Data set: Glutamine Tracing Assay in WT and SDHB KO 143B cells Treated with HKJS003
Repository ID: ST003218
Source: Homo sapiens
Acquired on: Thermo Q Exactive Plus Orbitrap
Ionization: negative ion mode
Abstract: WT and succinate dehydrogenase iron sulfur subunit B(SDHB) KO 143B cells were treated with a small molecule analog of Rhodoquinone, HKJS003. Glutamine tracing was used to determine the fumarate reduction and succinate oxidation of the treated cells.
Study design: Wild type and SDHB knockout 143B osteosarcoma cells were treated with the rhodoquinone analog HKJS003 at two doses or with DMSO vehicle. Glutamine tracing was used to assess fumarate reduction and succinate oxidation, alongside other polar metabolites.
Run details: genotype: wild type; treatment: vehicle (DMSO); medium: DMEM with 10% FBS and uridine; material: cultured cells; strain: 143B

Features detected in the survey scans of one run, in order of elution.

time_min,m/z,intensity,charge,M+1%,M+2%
15.41,107.024,4.8e5,-,-,-
15.41,108.019,3.9e5,-,-,-
15.41,93.008,3.2e5,-,-,-
15.41,149.046,2.5e5,-,-,-
15.41,161.046,2.0e5,-,-,-
15.41,152.046,1.8e5,-,-,-
15.41,116.024,1.6e5,-,-,-
15.41,188.057,1.2e5,-,-,-
15.41,120.019,1.2e5,-,-,-
15.41,160.062,1.1e5,-,-,-
15.41,137.046,9.9e4,-,-,-
15.41,135.019,9.5e4,-,-,-
15.41,177.041,8.8e4,-,-,-
15.41,132.019,8.5e4,-,-,-
15.41,135.067,8.0e4,-,-,-
15.41,159.030,7.9e4,-,-,-
15.41,161.082,7.8e4,-,-,-
15.41,158.035,7.7e4,-,-,-
15.41,204.089,7.4e4,-,-,-
15.41,174.078,7.2e4,-,-,-
15.41,162.078,7.1e4,-,-,-
15.41,72.992,6.9e4,-,-,-
15.44,294.831,7.2e4,-,-,-
15.63,122.032,7.6e4,-,-,-
15.73,186.078,5.0e5,-,-,-
15.73,119.024,4.9e5,-,-,-
15.73,189.078,4.6e5,-,-,-
15.73,147.067,4.6e5,-,-,-
15.73,149.046,4.5e5,-,-,-
15.73,161.046,4.2e5,-,-,-
15.73,160.051,4.1e5,-,-,-
15.73,146.035,3.8e5,-,-,-
15.73,164.046,3.8e5,-,-,-
15.73,173.046,3.6e5,-,-,-
15.73,172.062,3.6e5,-,-,-
15.73,177.077,3.5e5,-,-,-
15.73,144.056,3.0e5,-,-,-
15.73,120.019,3.0e5,-,-,-
15.73,116.024,2.9e5,-,-,-
15.73,216.089,2.9e5,-,-,-
15.73,94.003,2.8e5,-,-,-
15.73,117.020,2.8e5,-,-,-
15.73,166.061,2.7e5,-,-,-
15.73,150.030,2.7e5,-,-,-
15.73,214.073,2.6e5,-,-,-
15.73,184.062,2.5e5,-,-,-
15.73,190.073,2.3e5,-,-,-
15.73,147.030,2.3e5,-,-,-
15.73,228.089,2.3e5,-,-,-
15.73,158.046,2.2e5,-,-,-
15.73,191.057,2.2e5,-,-,-
15.73,178.061,2.2e5,-,-,-
15.73,135.030,2.1e5,-,-,-
15.73,205.073,2.0e5,-,-,-
15.73,159.030,2.0e5,-,-,-
15.73,89.013,1.9e5,-,-,-
15.73,210.078,1.9e5,-,-,-
15.73,193.073,1.9e5,-,-,-
15.73,108.056,1.8e5,-,-,-
15.73,132.019,1.8e5,-,-,-
15.73,200.057,1.7e5,-,-,-
15.73,174.078,1.7e5,-,-,-
15.73,156.056,1.6e5,-,-,-
15.73,200.094,1.6e5,-,-,-
15.73,135.019,1.6e5,-,-,-
15.73,134.071,1.6e5,-,-,-
15.73,158.035,1.5e5,-,-,-
15.73,137.046,1.5e5,-,-,-
15.73,98.035,1.5e5,-,-,-
15.73,213.089,1.5e5,-,-,-
15.73,161.082,1.5e5,-,-,-
15.73,199.062,1.4e5,-,-,-
15.73,225.089,1.4e5,-,-,-
15.73,160.062,1.4e5,-,-,-
15.73,133.059,1.4e5,-,-,-
15.73,203.057,1.4e5,-,-,-
15.73,176.046,1.4e5,-,-,-
15.73,135.067,1.4e5,-,-,-
15.73,169.051,1.4e5,-,-,-
15.73,185.046,1.4e5,-,-,-
15.73,217.073,1.3e5,-,-,-
15.73,212.094,1.3e5,-,-,-
15.73,172.051,1.3e5,-,-,-
15.73,142.040,1.3e5,-,-,-
15.73,199.073,1.3e5,-,-,-
15.73,177.041,1.3e5,-,-,-
15.73,204.089,1.2e5,-,-,-
15.73,154.061,1.2e5,-,-,-
15.73,143.035,1.2e5,-,-,-
15.73,232.084,1.2e5,-,-,-
15.73,203.093,1.1e5,-,-,-
15.73,243.100,1.1e5,-,-,-
15.73,176.057,1.1e5,-,-,-
15.73,165.077,1.1e5,-,-,-
15.73,182.046,1.1e5,-,-,-
15.73,190.062,1.1e5,-,-,-
15.73,226.073,1.1e5,-,-,-
15.73,241.084,1.1e5,-,-,-
15.73,211.073,1.1e5,-,-,-
15.73,151.062,1.1e5,-,-,-
15.73,104.024,1.1e5,-,-,-
15.73,207.088,1.1e5,-,-,-
15.73,229.084,1.1e5,-,-,-
15.73,148.062,1.0e5,-,-,-
15.73,176.082,1.0e5,-,-,-
15.73,240.089,9.8e4,-,-,-
15.73,191.093,9.6e4,-,-,-
15.73,180.077,9.6e4,-,-,-
15.73,84.019,9.5e4,-,-,-
15.73,149.054,9.4e4,-,-,-
15.73,220.084,9.4e4,-,-,-
15.73,237.089,9.2e4,-,-,-
15.73,79.029,9.0e4,-,-,-
15.73,230.105,9.0e4,-,-,-
15.73,212.057,8.9e4,-,-,-
15.73,189.041,8.9e4,-,-,-
15.73,115.029,8.5e4,-,-,-
15.73,158.071,8.5e4,-,-,-
15.73,167.045,8.5e4,-,-,-
15.73,168.041,8.5e4,-,-,-
15.73,230.068,8.4e4,-,-,-
15.73,244.084,8.3e4,-,-,-
15.73,255.100,8.3e4,-,-,-
15.73,192.077,8.2e4,-,-,-
15.73,246.100,8.1e4,-,-,-
15.73,163.050,8.0e4,-,-,-
15.73,182.056,7.7e4,-,-,-
15.73,197.082,7.6e4,-,-,-
15.73,223.073,7.5e4,-,-,-
15.73,248.079,7.5e4,-,-,-
15.73,242.105,7.5e4,-,-,-
15.73,224.094,7.0e4,-,-,-
15.92,104.024,1.0e5,-,-,-
16.14,117.020,1.5e5,-,-,-
16.14,162.078,1.2e5,-,-,-
16.14,133.059,1.2e5,-,-,-
16.14,159.030,1.1e5,-,-,-
16.14,137.046,1.1e5,-,-,-
16.14,132.019,1.1e5,-,-,-
16.14,107.037,9.7e4,-,-,-
16.14,84.019,9.6e4,-,-,-
16.14,218.068,9.2e4,-,-,-
16.14,149.054,8.8e4,-,-,-
16.14,243.100,8.6e4,-,-,-
16.14,79.029,8.2e4,-,-,-
16.14,211.073,8.1e4,-,-,-
16.14,142.040,7.9e4,-,-,-
16.14,180.077,7.0e4,-,-,-
16.26,200.094,1.0e5,-,-,-
16.26,217.073,8.9e4,-,-,-
16.26,172.051,8.6e4,-,-,-
16.26,123.030,7.9e4,-,-,-
16.26,158.071,7.8e4,-,-,-
16.26,167.057,7.3e4,-,-,-
16.33,72.992,7.0e4,-,-,-
